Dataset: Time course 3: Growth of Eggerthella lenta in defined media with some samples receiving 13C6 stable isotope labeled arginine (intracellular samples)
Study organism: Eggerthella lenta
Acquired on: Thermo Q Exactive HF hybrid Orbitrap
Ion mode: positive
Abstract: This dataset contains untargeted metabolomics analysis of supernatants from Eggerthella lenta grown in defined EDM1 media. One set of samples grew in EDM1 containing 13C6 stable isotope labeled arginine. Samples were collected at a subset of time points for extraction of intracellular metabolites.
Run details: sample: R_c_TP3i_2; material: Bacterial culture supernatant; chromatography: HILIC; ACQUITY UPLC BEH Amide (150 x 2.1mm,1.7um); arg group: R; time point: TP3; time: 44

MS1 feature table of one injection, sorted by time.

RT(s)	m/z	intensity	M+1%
67	137.0002	3.5e5	-
67	817.0707	3.5e5	-
67	367.2958	3.5e5	-
67	128.1072	3.2e5	-
67	424.3625	2.9e5	-
67	470.8531	2.5e5	-
67	137.9878	2.3e5	-
67	304.8921	2.2e5	-
67	112.0181	2.0e5	-
67	89.0598	1.9e5	-
67	170.1176	1.8e5	-
67	209.1540	1.5e5	-
67	97.5145	4.7e5	-
67	184.5400	4.6e5	-
67	154.9904	4.3e5	-
67	402.3585	4.1e5	-
67	178.1077	4.0e5	-
67	125.1075	3.8e5	-
67	87.0042	3.8e5	-
67	185.9836	3.3e5	-
67	77.9989	3.2e5	-
67	128.0708	3.1e5	-
67	107.0704	2.5e5	-
67	224.2008	2.5e5	-
67	272.2950	2.4e5	-
67	100.5101	2.4e5	-
67	182.1906	2.0e5	-
67	341.9244	1.9e5	-
68	198.0524	4.8e5	-
68	105.0449	4.7e5	-
68	198.1769	4.2e5	-
68	114.0551	3.7e5	-
68	223.1548	3.5e5	-
68	142.9558	3.5e5	-
68	90.0551	3.4e5	-
68	214.9722	3.4e5	-
68	95.0492	3.2e5	-
68	213.2129	3.0e5	-
68	170.0272	2.6e5	-
68	119.0718	2.6e5	-
